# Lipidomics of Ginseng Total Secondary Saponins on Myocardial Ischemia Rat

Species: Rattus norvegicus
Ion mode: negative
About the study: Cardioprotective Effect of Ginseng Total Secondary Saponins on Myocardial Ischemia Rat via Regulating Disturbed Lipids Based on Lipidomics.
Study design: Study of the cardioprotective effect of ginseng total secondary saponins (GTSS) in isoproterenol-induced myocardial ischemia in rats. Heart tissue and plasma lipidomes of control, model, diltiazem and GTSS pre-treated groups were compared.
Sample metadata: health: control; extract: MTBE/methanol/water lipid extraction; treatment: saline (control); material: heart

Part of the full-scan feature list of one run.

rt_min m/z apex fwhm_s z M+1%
12.41 748.389 3.7e3 14 - -
12.41 764.569 2.6e3 6 - -
12.42 806.494 1.3e4 6 1 51
12.42 748.469 7.4e3 4 - -
12.42 801.508 6.1e3 8 - -
12.42 828.687 4.2e3 3 - -
12.44 832.510 1.4e4 9 1 53
12.47 850.560 1.2e4 11 - -
12.47 765.569 2.8e3 7 - -
12.49 866.591 1.2e4 7 - -
12.49 714.474 6.7e3 4 1 36
12.51 803.196 4.9e3 4 - -
12.51 879.497 3.6e3 7 - -
12.52 439.301 8.0e3 5 - -
12.52 904.606 6.6e3 5 - -
12.52 761.533 5.8e3 7 1 54
12.52 408.287 5.0e3 5 - -
12.52 837.592 2.3e3 7 - -
12.54 788.580 1.3e4 6 - -
12.54 867.594 5.2e3 8 - -
12.54 913.579 4.8e3 9 - -
12.54 862.520 3.4e3 4 - -
12.56 934.646 1.5e4 5 1 59
12.56 863.564 1.1e4 8 1 37
12.57 702.508 1.0e4 5 - -
12.57 750.544 6.1e3 9 - -
12.59 402.292 1.4e4 5 - -
12.59 805.606 3.4e3 7 - -
12.59 804.799 3.4e3 7 - -
12.60 744.554 7.6e3 8 - -
12.60 871.581 3.5e3 8 - -
12.62 854.356 6.8e3 6 3 166
12.62 854.230 4.5e3 11 1 83
12.62 791.623 3.5e3 9 - -
12.62 854.966 3.0e3 4 3 134
12.62 790.439 2.3e3 5 - -
12.64 844.561 9.5e3 8 1 52
12.64 854.795 6.1e3 4 1 49
12.64 854.878 5.7e3 7 2 66
12.64 854.848 5.6e3 5 - -
12.64 854.954 5.3e3 4 2 96
12.64 854.977 4.5e3 4 3 88
12.64 854.910 4.3e3 6 3 86
12.64 854.869 4.1e3 4 2 61
12.64 854.895 4.1e3 7 3 91
12.64 854.137 4.1e3 5 3 235
12.64 854.994 4.0e3 6 3 93
12.64 855.398 3.8e3 5 3 118
12.64 855.044 3.6e3 6 3 104
12.64 854.244 3.6e3 6 - -
12.64 855.409 3.5e3 6 3 111
12.64 854.266 3.3e3 8 - -
12.64 427.788 3.2e3 6 - -
12.64 854.155 3.1e3 4 - -
12.64 855.187 2.6e3 6 2 165
12.64 790.670 2.4e3 6 - -
12.65 794.570 1.4e4 7 1 42
12.65 816.555 7.5e3 7 - -
12.65 854.831 5.9e3 6 2 62
12.65 854.839 5.7e3 5 - -
12.65 854.919 5.6e3 5 2 99
12.65 854.858 5.5e3 6 2 69
12.65 855.466 5.0e3 6 - -
12.65 790.466 4.7e3 8 - -
12.65 855.268 4.2e3 6 - -
12.65 854.199 4.2e3 5 - -
12.65 855.257 4.0e3 6 2 118
12.65 855.017 3.5e3 4 3 99
12.65 855.293 2.7e3 6 2 100
12.65 805.718 2.5e3 11 - -
12.67 854.946 4.4e3 5 2 134
12.67 855.000 2.9e3 5 3 125
12.67 805.676 2.3e3 6 - -
12.69 892.606 6.3e3 5 - -
12.70 820.561 1.1e4 6 1 52
12.70 830.794 7.0e3 5 - -
12.70 830.810 6.9e3 5 - -
12.70 830.878 5.7e3 5 - -
12.70 830.294 5.6e3 5 2 101
12.70 830.336 5.6e3 6 2 81
12.70 831.751 5.5e3 4 - -
12.70 830.319 5.4e3 4 2 104
12.70 830.894 5.3e3 7 - -
12.70 830.860 5.2e3 4 - -
12.70 830.311 4.8e3 6 2 119
12.70 831.718 4.6e3 5 - -
12.70 831.739 4.3e3 5 - -
12.70 830.064 4.0e3 5 3 189
12.70 830.964 4.0e3 4 2 87
12.70 830.302 3.9e3 4 2 144
12.70 830.187 3.8e3 4 - -
12.70 831.428 3.3e3 4 3 140
12.70 790.355 3.1e3 9 - -
12.70 830.250 2.9e3 4 - -
12.72 830.328 5.6e3 4 2 97
12.72 847.580 5.2e3 5 - -
12.72 830.344 4.9e3 4 2 93
12.72 831.853 4.8e3 5 - -
12.72 830.225 4.0e3 4 - -
12.72 830.153 3.8e3 7 - -
